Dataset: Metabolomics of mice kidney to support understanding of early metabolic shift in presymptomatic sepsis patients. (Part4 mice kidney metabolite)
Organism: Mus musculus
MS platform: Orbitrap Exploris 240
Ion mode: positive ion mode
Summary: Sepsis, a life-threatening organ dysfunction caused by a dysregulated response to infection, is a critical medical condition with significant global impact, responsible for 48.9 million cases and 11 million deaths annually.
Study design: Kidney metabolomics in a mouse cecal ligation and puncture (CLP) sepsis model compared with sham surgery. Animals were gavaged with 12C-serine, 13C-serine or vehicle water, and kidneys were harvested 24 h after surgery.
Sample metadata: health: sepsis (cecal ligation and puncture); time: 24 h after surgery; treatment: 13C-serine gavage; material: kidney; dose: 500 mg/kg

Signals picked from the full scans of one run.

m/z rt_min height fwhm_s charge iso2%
717.149 6.93 1.8e6 3 - -
652.828 6.93 1.7e6 3 2 -
636.312 6.93 1.6e6 3 - -
619.325 6.93 1.3e6 3 2 -
696.434 6.93 1.1e6 3 - -
686.722 6.93 1.1e6 3 3 -
362.211 6.93 1.0e6 3 - -
784.752 6.93 9.3e5 3 3 -
717.652 6.93 7.6e5 3 - -
753.908 6.93 7.5e5 7 2 -
613.295 6.93 7.2e5 3 - -
324.190 6.93 7.0e5 5 - -
906.472 6.93 7.0e5 3 - -
72.081 6.93 6.7e5 4 - -
825.767 6.93 6.5e5 3 - -
374.229 6.93 6.2e5 8 - -
896.479 6.93 5.7e5 3 - -
733.906 6.93 5.4e5 3 - -
755.089 6.93 4.3e5 4 3 -
684.890 6.94 2.9e6 3 - -
572.330 6.94 2.7e6 3 2 -
537.293 6.94 2.5e6 4 2 -
685.140 6.94 2.4e6 3 - -
764.399 6.94 2.0e6 3 1 -
731.725 6.94 1.9e6 3 3 -
684.639 6.94 1.7e6 3 - -
417.271 6.94 1.2e6 3 - -
407.229 6.94 1.1e6 5 - -
685.391 6.94 1.0e6 4 - -
340.163 6.94 1.0e6 3 - -
716.899 6.94 9.9e5 4 2 -
619.578 6.94 9.5e5 3 - -
725.081 6.94 9.3e5 3 3 -
642.979 6.94 8.4e5 3 - -
585.322 6.94 8.3e5 5 3 -
360.213 6.94 7.2e5 4 - -
740.412 6.94 6.0e5 3 3 -
656.017 6.94 5.3e5 3 3 -
578.376 6.94 4.5e5 5 - -
753.655 6.94 4.4e5 5 2 -
435.260 6.95 3.1e6 3 1 -
702.786 6.95 3.0e6 3 - -
877.479 6.95 2.4e6 3 1 -
702.185 6.95 2.3e6 3 1 -
343.165 6.95 2.1e6 3 - -
702.986 6.95 1.4e6 3 - -
747.808 6.95 1.3e6 3 - -
276.181 6.95 1.0e6 3 - -
457.243 6.95 1.0e6 3 - -
585.489 6.95 9.6e5 3 3 -
842.632 6.95 8.1e5 3 - -
934.512 6.95 7.9e5 2 - -
578.329 6.95 7.6e5 3 - -
613.743 6.95 7.2e5 3 - -
662.399 6.95 5.8e5 3 - -
734.911 6.95 4.9e5 5 - -
167.107 6.95 4.9e5 22 - -
734.656 6.95 4.4e5 5 - -
759.653 6.96 2.0e6 3 2 -
759.401 6.96 1.6e6 3 2 -
553.600 6.96 1.3e6 3 3 -
545.817 6.96 1.1e6 2 - -
934.756 6.96 7.9e5 3 - -
583.369 6.96 5.8e5 3 - -
658.359 6.96 4.9e5 3 - -
614.797 6.96 4.7e5 3 - -
760.400 6.97 2.8e6 3 1 -
451.255 6.97 2.4e6 3 - -
529.921 6.97 2.2e6 4 3 -
634.854 6.97 2.0e6 3 2 -
435.207 6.97 1.5e6 3 - -
662.351 6.97 1.4e6 3 - -
391.177 6.97 1.2e6 3 - -
933.288 6.97 1.1e6 3 - -
473.237 6.97 1.1e6 3 - -
380.218 6.97 9.9e5 3 - -
805.370 6.97 9.5e5 3 2 -
933.583 6.97 8.9e5 3 - -
547.087 6.97 8.3e5 3 - -
453.247 6.97 8.0e5 3 - -
933.522 6.97 7.7e5 3 - -
437.241 6.99 3.6e6 3 1 -
459.222 6.99 2.7e6 3 1 -
366.203 6.99 1.5e6 3 - -
933.405 6.99 8.6e5 3 - -
933.347 6.99 7.2e5 3 - -
590.318 6.99 5.0e5 3 - -
863.726 6.99 4.8e5 3 - -
763.479 7.00 3.5e6 3 - -
113.096 7.00 3.1e6 3 - -
901.928 7.00 2.8e6 3 - -
827.186 7.00 2.8e6 4 - -
500.345 7.00 2.5e6 3 1 -
826.687 7.00 2.3e6 3 3 -
902.202 7.00 2.0e6 3 - -
901.748 7.00 2.0e6 3 - -
763.634 7.00 2.0e6 3 - -
569.378 7.00 1.7e6 3 2 -
827.268 7.00 1.6e6 3 - -
708.803 7.00 1.5e6 3 - -
